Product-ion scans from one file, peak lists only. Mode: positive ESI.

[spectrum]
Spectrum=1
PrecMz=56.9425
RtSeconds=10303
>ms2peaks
- 56.9427 999
- 41.0258 38
- 41.0379 31

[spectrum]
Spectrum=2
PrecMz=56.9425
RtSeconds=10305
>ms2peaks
- 55.9346 999
- 56.9654 470
- 56.9410 243
- 56.0488 23

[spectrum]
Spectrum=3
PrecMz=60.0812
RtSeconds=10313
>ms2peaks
- 44.0496 999
- 45.0577 536
- 60.0821 376
- 43.0176 122
- 49.9871 29
- 44.1555 20
- 44.1301 18
- 44.0904 15
- 44.2989 15

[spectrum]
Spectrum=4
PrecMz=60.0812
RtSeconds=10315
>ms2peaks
- 44.0500 999
- 60.0810 412
- 42.0339 396
- 43.0179 237
- 45.0578 219
- 49.9874 74
- 44.1925 18
- 44.3436 15
- 44.1179 13

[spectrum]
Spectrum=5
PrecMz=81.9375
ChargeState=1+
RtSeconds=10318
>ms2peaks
- 80.0485 999
- 40.9872 563
- 54.0410 512
- 67.0394 187

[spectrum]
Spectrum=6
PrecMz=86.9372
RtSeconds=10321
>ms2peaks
- 44.0498 999
- 69.9324 786
- 70.9430 623
- 57.0553 285
- 44.9982 72
- 56.9629 44

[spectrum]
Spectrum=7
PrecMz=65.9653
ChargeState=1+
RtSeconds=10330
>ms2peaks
- 65.9651 999
- 63.0234 96
- 56.9662 33

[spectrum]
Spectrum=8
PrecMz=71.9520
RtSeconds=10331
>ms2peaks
- 42.0343 999
- 71.9525 754
- 57.0569 652
- 55.9576 233
- 56.0487 174
- 55.0534 164
- 53.0394 161
- 44.0494 119
- 55.9341 43
- 56.1158 35
- 43.6599 29
- 42.3221 26
- 44.1058 20
- 42.0596 19
- 70.0655 19
- 57.0864 14
- 42.1612 10

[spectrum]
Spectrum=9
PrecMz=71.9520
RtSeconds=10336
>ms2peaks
- 57.0581 999
- 42.0350 486
- 55.0546 340
- 71.9514 337
- 56.0503 296
- 44.0500 200
- 70.0650 114
- 55.9564 111
- 55.0174 86
- 55.9340 79
- 40.3743 30
- 40.0765 20
- 57.0866 12
- 57.3997 12

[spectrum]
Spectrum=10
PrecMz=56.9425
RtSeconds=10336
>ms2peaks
- 56.9422 999
- 42.0318 114
- 41.0402 64

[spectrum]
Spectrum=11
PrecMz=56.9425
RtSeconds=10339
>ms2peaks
- 56.9424 999
- 42.0347 58

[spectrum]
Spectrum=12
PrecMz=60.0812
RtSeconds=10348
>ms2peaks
- 44.0497 999
- 45.0578 724
- 43.0187 244
- 60.0816 212
- 42.0348 39
- 44.2364 12

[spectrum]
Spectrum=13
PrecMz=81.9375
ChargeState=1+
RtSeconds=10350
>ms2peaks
- 56.9642 999
- 42.0422 819
- 79.0546 587
- 65.9648 383
- 56.9993 27

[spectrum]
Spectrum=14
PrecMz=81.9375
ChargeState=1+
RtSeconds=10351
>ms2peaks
- 40.9866 999
- 54.0311 789
- 41.0598 146
- 55.9336 115

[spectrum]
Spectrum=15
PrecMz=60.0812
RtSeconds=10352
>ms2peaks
- 44.0498 999
- 45.0576 341
- 60.0812 285
- 42.0340 134
- 43.0190 71

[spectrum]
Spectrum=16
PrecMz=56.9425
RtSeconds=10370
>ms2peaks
- 56.9422 999
- 54.9369 50

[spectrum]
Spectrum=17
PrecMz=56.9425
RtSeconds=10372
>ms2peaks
- 56.9417 999
- 42.0337 560
- 41.0260 167

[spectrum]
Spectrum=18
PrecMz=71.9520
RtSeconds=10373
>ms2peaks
- 71.9517 999
- 57.0578 884
- 55.0542 519
- 42.0340 488
- 56.0497 316
- 55.9333 277
- 44.0508 194
- 70.0640 88
- 40.2532 69
- 56.0820 30
- 42.0970 23
- 42.7027 20
- 57.0845 15

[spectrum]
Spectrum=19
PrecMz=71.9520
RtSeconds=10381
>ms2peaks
- 57.0569 999
- 42.0338 434
- 56.0489 424
- 53.0389 329
- 71.9508 301
- 55.0548 271
- 55.9580 209
- 55.9345 188
- 44.0500 154
- 57.0885 14

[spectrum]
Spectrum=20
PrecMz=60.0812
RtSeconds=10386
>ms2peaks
- 44.0502 999
- 43.0181 703
- 60.0814 192
- 42.0336 182
- 45.0573 98
- 44.0137 88
- 49.9870 26

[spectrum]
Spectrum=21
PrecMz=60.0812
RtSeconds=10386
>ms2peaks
- 44.0499 999
- 45.0579 560
- 43.0178 255
- 42.0340 198
- 60.0807 110
- 44.0148 98
- 45.0831 13
- 49.9861 11

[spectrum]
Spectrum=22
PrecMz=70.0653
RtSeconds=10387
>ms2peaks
- 70.0654 999
- 43.9631 175
- 41.9987 162
- 43.0537 152
- 68.0494 140
- 42.0350 84
- 53.9388 28

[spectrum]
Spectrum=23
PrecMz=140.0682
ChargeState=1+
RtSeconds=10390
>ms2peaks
- 54.9469 999
- 96.0785 433
- 83.9298 233
- 98.9348 219
- 53.0004 199
- 84.0463 177
- 95.9732 159
- 57.9354 145
- 85.0917 94
- 68.9421 94
- 140.0672 68
- 51.9729 38
- 54.9696 27
- 67.9365 18
- 84.0848 14
- 41.0376 14

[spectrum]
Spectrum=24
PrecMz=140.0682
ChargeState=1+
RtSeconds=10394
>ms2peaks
- 54.9471 999
- 83.9310 420
- 96.0783 366
- 81.0542 160
- 43.0558 148
- 67.9242 145
- 67.9345 138
- 67.0552 83
- 98.9373 57
- 122.9490 55
- 98.0607 49
- 95.9739 35
- 55.0291 31
- 98.9589 26
- 51.9398 24
- 70.0626 23
- 96.1106 21
- 77.0364 19

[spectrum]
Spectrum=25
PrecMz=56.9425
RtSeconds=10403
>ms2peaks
- 56.9418 999
- 42.0324 19

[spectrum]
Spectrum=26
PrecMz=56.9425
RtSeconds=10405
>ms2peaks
- 56.9421 999
- 42.0345 33

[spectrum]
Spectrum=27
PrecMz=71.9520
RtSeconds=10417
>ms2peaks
- 71.9518 999
- 42.0338 791
- 57.0581 785
- 55.0539 400
- 56.0502 365
- 44.0503 234
- 41.0377 195
- 55.9348 127
- 43.9508 99
- 44.9636 87
- 70.1209 65
- 55.9567 25
- 40.1468 20
- 53.9383 17
- 63.5637 15
- 70.0658 14
- 40.2243 14
- 40.6390 11

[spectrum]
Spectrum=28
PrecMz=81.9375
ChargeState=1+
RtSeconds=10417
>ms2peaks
- 67.0407 999
- 55.9341 921
- 40.9875 776
- 79.0531 570
- 42.0419 489
- 68.9938 373
- 67.0772 35

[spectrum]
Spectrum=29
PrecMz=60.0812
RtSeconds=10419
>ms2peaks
- 44.0501 999
- 45.0579 442
- 43.0183 375
- 60.0810 138
- 49.9880 71
- 40.9868 51
- 42.0336 39
- 45.0205 18

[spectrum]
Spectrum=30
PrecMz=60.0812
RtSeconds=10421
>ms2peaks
- 44.0502 999
- 45.0580 644
- 43.0183 368
- 60.0815 360
- 43.0276 145
- 49.9871 106
- 42.0336 77

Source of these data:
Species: Homo sapiens
Mass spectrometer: 6545 Q-TOF LC/MS
Dose: 40 uL injection
Project: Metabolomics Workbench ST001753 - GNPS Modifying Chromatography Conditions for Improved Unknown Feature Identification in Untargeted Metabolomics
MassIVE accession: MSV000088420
